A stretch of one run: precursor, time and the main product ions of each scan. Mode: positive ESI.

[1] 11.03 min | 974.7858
158.960:19 197.186:10 226.950:100 253.058:9 289.183:10 294.951:10 300.785:10 333.949:10 359.770:13 362.922:37 364.932:11 402.932:9 408.223:10 430.911:25 433.392:12 434.885:10 438.503:35 441.316:17 466.216:9 524.830:11 537.601:11 551.091:11 566.886:13 572.866:9 624.789:11 634.871:10 635.853:10 661.574:10 702.858:20 838.852:18 851.802:12 874.825:10 906.795:10 926.986:10 956.783:9 972.509:12

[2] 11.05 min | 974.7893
158.961:12 200.948:8 211.988:8 226.949:100 227.208:10 230.983:10 265.943:8 294.938:31 302.864:8 329.151:8 335.307:11 351.181:10 362.922:25 363.924:15 423.187:10 427.880:9 430.913:15 438.506:22 439.476:9 441.301:9 456.293:9 480.569:11 495.588:8 496.860:9 522.844:9 537.915:10 566.894:8 634.871:11 674.921:9 702.851:26 706.932:9 770.842:12 770.902:11 838.825:30 906.809:17 930.560:9

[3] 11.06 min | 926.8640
158.960:8 184.886:7 226.948:34 227.950:5 283.160:5 285.163:10 304.959:6 306.205:6 320.855:7 324.140:6 325.050:6 362.950:6 374.880:8 383.328:8 393.223:7 408.380:6 494.562:100 495.564:42 496.578:7 498.871:6 508.571:10 509.581:18 510.583:8 522.591:7 573.486:8 653.007:6 660.525:6 694.908:6 724.670:6 724.927:6 727.395:6 744.126:7 757.553:6 760.454:6 823.804:6 923.718:6

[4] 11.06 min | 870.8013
83.942:9 130.987:8 158.963:8 226.948:38 336.135:10 343.211:8 348.144:9 352.211:8 365.015:8 367.884:11 405.265:10 405.293:11 430.904:16 438.501:100 439.505:44 441.300:32 442.285:9 442.323:9 455.308:43 456.312:25 481.122:9 496.772:10 498.884:16 522.553:12 559.271:8 566.886:25 567.913:16 596.919:8 599.411:12 702.850:14 704.791:9 734.822:9 737.014:9 802.786:9 804.490:9 867.532:14

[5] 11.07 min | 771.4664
121.057:14 122.097:17 129.991:11 158.960:29 182.098:16 185.078:12 185.880:12 186.081:14 226.949:100 239.115:13 256.208:12 265.975:11 294.937:13 304.962:12 305.171:13 313.270:12 362.926:48 413.253:12 430.909:49 437.887:12 438.491:14 469.916:18 474.764:12 482.755:13 496.301:13 498.903:56 499.396:12 566.875:27 634.853:22 635.903:15 672.941:15 677.379:12 702.762:12 702.872:18 768.547:11 769.470:18

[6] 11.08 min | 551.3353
108.076:77 122.097:100 142.038:65 142.063:64 144.059:54 158.961:82 170.090:72 200.856:84 228.259:59 232.119:61 235.094:64 240.280:59 262.188:65 265.964:64 283.320:69 305.161:53 324.150:53 340.348:64 345.911:72 374.656:76 419.206:54 442.292:74 451.240:54 465.240:77 466.263:51 467.248:54 477.295:77 481.259:100 482.261:88 483.273:68 483.477:55 503.226:70 547.499:61 548.364:89 548.449:55 548.485:66

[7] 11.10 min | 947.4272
158.958:47 200.952:26 226.947:100 268.956:28 336.937:28 338.103:39 348.971:25 362.926:70 375.927:25 383.112:27 438.514:29 448.364:35 469.322:32 470.288:26 489.204:30 494.556:26 514.867:32 515.382:25 520.864:38 522.619:25 524.586:25 534.281:26 593.842:26 594.890:29 607.230:27 651.331:26 673.554:30 675.911:34 676.921:28 678.522:29 809.865:43 875.529:32 880.861:27 881.316:27 927.613:40 942.921:26

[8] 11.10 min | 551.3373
122.092:29 129.986:27 130.161:23 201.076:33 213.096:27 216.096:26 226.953:23 232.224:23 265.962:24 266.169:26 270.302:23 283.309:27 288.144:23 298.337:27 308.332:24 310.127:29 315.185:26 324.349:26 338.348:27 341.199:32 362.076:25 415.273:27 456.301:23 467.233:32 467.818:26 480.513:29 481.263:100 485.302:29 488.126:24 492.539:42 503.299:23 507.545:23 509.336:23 511.364:26 534.544:23 549.330:29

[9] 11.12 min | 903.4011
45.064:11 158.965:13 226.950:100 265.958:28 281.153:16 311.929:11 320.856:11 331.225:12 362.920:38 362.967:13 364.420:14 420.878:19 421.237:12 430.912:30 438.353:12 438.495:24 455.296:19 460.223:12 498.892:14 509.606:14 515.244:18 515.735:13 566.887:21 575.266:31 576.252:20 593.272:18 602.268:12 634.874:33 661.290:36 662.321:17 702.863:16 770.840:24 771.890:13 802.230:13 838.838:18 899.592:20

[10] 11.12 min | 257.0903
213.003:69 254.291:77 255.115:84 255.194:60 255.228:100

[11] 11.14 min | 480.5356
135.087:28 147.065:24 149.025:23 158.965:21 171.023:20 189.077:20 215.051:26 217.102:20 228.263:20 242.284:30 242.916:20 252.267:20 256.301:39 275.106:20 275.159:21 282.323:22 283.311:26 284.327:26 285.351:33 289.180:21 313.013:30 383.262:23 410.854:21 415.162:25 417.147:21 435.367:21 435.443:20 441.293:100 441.358:47 442.291:52 455.296:22 462.480:20 477.246:22 477.788:28 478.312:20 478.371:33

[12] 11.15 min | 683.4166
158.961:49 217.002:51 226.947:100 235.051:51 255.171:61 362.926:95 379.918:55 388.858:55 448.906:64 465.344:51 477.379:51 492.213:51 494.547:65 494.578:51 495.566:50 495.606:61 497.548:50 507.135:57 513.321:53 513.448:50 525.273:57 547.840:59 549.322:66 551.325:51 559.407:57 569.470:55 570.558:62 613.424:51 614.341:82 614.387:51 618.180:53 623.765:65 658.941:82 664.419:55 680.440:68 680.959:50

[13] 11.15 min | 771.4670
106.950:11 122.100:11 158.962:27 184.980:9 208.100:11 226.950:100 237.208:10 240.101:12 257.095:12 269.970:11 294.936:22 339.185:12 362.923:42 363.933:10 385.220:10 388.849:9 394.317:12 425.987:16 429.915:10 430.910:34 479.255:10 493.534:11 494.401:9 495.885:9 498.903:37 528.366:10 566.887:32 632.802:10 634.868:37 658.419:10 702.862:12 703.550:11 767.556:11 768.592:11 769.449:17 769.581:14

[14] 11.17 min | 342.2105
102.092:5 111.111:5 116.105:4 133.080:4 175.055:4 176.023:4 178.105:4 182.862:4 209.049:6 218.871:4 245.125:4 259.135:4 304.981:4 323.148:4 327.184:5 327.206:7 339.193:6 340.178:5 340.355:100

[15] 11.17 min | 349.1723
130.967:46 160.129:45 199.165:54 226.954:52 276.118:44 343.425:49 347.138:73 347.172:100

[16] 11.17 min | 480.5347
59.896:14 107.964:13 158.966:17 201.066:12 209.040:16 229.259:14 240.262:15 242.284:16 256.292:12 257.265:16 292.892:16 304.936:13 310.294:13 312.085:13 316.025:14 371.152:13 396.134:15 409.170:14 411.254:13 413.246:27 435.355:10 441.293:100 442.295:22 443.235:12 474.817:15 477.227:11 477.318:16 478.171:15 478.241:16 478.275:22

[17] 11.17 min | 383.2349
130.965:8 149.019:6 175.047:6 217.097:6 229.115:5 231.111:7 245.135:12 259.143:6 273.159:6 287.183:4 315.205:18 316.204:8 317.206:9 318.204:6 340.350:6 341.367:6 342.218:100 343.225:24 344.218:62 345.221:11 381.305:5

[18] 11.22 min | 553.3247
441.214:11 497.278:100 498.281:26 499.288:7 550.625:17 551.351:19 551.626:5

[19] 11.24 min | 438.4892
60.998:53 129.989:51 155.090:66 187.229:75 214.251:100 215.259:57 231.768:57 242.284:57 263.189:55 268.257:55 270.320:57 282.980:52 292.256:62 304.972:75 315.155:60 318.162:57 332.896:78 342.799:61 350.388:56 369.184:51 371.083:57 371.157:53 371.190:74 372.166:53 373.114:84 373.679:75 391.757:57 411.097:58 419.049:51 433.750:86 435.684:52 436.205:53 436.363:97

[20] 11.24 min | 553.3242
136.112:8 142.055:10 166.083:10 171.055:8 172.066:8 188.061:7 241.185:7 254.289:7 283.315:9 327.193:10 353.098:8 362.351:8 371.229:9 399.147:7 418.967:8 441.207:9 459.255:7 478.520:8 479.308:8 483.264:8 497.278:71 498.276:27 498.900:8 499.264:7 504.249:8 506.563:7 517.539:10 518.993:8 520.313:8 538.318:7 550.625:27 551.355:100 551.453:8 551.551:7 551.626:20 551.816:22

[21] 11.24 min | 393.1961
158.962:66 190.047:49 226.947:100 257.086:54 259.136:59 305.979:49 326.157:66 390.177:51 391.170:49 391.198:97 391.359:49

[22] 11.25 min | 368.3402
102.062:4 177.195:6 184.885:5 268.303:5 282.314:100 283.314:21 308.326:18 309.331:6 312.317:4 313.317:5 320.866:4 326.339:59 326.988:4 327.338:12 328.379:6 329.202:6 366.188:4

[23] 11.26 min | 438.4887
128.151:38 185.889:30 216.107:27 231.181:29 236.985:29 242.283:100 243.286:59 255.001:29 272.305:35 273.726:27 278.990:27 300.962:29 303.999:31 304.976:26 309.055:26 354.694:26 430.495:40 433.121:26 434.340:48 436.233:29 436.391:30 436.434:25 436.786:25

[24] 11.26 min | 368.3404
111.898:5 130.083:6 132.986:5 133.087:5 135.002:7 184.901:6 185.895:5 201.032:5 202.865:5 237.129:5 244.016:6 279.835:6 282.316:100 283.314:41 284.285:7 284.319:9 285.326:5 293.213:6 298.307:10 301.226:5 301.924:7 302.204:7 303.142:5 308.328:21 309.335:10 322.795:5 322.863:5 324.315:9 326.266:5 326.339:87 326.399:6 327.345:25 328.225:5 328.344:11 366.051:5 366.147:5

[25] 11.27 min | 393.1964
131.079:49 158.961:100 166.083:37 226.955:33 320.297:41 324.120:35 325.052:34 345.210:39 390.270:38 390.337:34 391.141:33 391.384:32

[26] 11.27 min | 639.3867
129.992:69 158.969:63 175.040:56 183.091:73 200.945:55 216.927:55 226.948:73 265.967:55 267.046:56 271.157:56 283.267:100 284.268:59 297.908:52 302.973:65 310.281:61 310.306:65 331.217:55 333.969:60 391.203:72 419.225:51 434.917:61 467.328:56 481.338:56 505.020:61 507.115:57 569.306:69 571.298:60 591.473:52 592.287:53 596.435:53 617.892:64 634.988:56 636.354:56 637.399:75 637.550:55 637.659:56

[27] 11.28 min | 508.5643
134.150:41 163.116:38 170.961:38 226.944:93 254.275:31 257.294:31 261.130:34 265.958:32 270.040:31 270.318:60 273.137:31 301.998:32 304.975:32 306.898:30 307.975:32 320.019:32 339.080:43 340.699:32 341.666:39 381.135:37 382.434:38 408.189:31 417.231:32 435.257:36 438.231:34 439.240:31 441.289:56 469.328:36 470.326:32 492.555:32 493.024:36 505.386:40 506.191:31 506.564:100

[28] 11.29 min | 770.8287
90.975:11 107.070:10 122.095:22 123.087:11 158.963:26 184.895:11 195.000:11 197.979:10 226.951:100 227.954:12 265.963:10 270.986:11 294.942:20 319.236:11 320.240:11 335.196:10 362.921:33 364.929:11 430.918:66 439.499:10 456.833:11 469.917:16 479.065:13 496.920:13 498.898:24 563.834:11 566.887:40 569.824:16 634.869:26 637.961:10 652.781:12 701.348:10 701.425:12 702.853:16 703.432:10 767.503:11

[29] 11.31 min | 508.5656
124.954:29 134.997:27 158.964:27 189.130:24 221.136:41 232.108:37 256.296:56 270.306:30 272.811:31 304.973:62 309.331:23 320.008:29 342.059:25 343.194:29 368.951:29 369.892:26 381.188:28 388.840:28 422.430:31 423.166:27 437.239:48 439.133:33 439.235:25 468.193:25 469.175:24 469.331:100 470.334:52 489.234:32 504.926:24 505.316:52

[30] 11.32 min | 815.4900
135.002:87 158.959:43 200.866:40 200.950:40 224.965:36 226.948:100 227.113:52 265.961:38 309.135:48 309.993:42 313.187:35 320.868:58 334.930:41 362.927:43 373.211:44 397.102:36 408.953:39 426.337:34 430.917:68 439.507:36 450.330:36 453.194:34 469.930:44 494.558:39 508.940:39 515.892:37 566.878:46 613.369:45 631.912:40 679.445:42 683.321:38 746.579:36 807.465:41 812.506:56 812.557:37 813.484:62

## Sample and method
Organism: Cyanobacteria
MS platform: maXis
Preparation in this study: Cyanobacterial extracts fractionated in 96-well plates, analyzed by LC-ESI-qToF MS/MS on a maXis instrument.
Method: LC-ESI-qToF MS/MS, maXis
Data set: Cyanobacteria
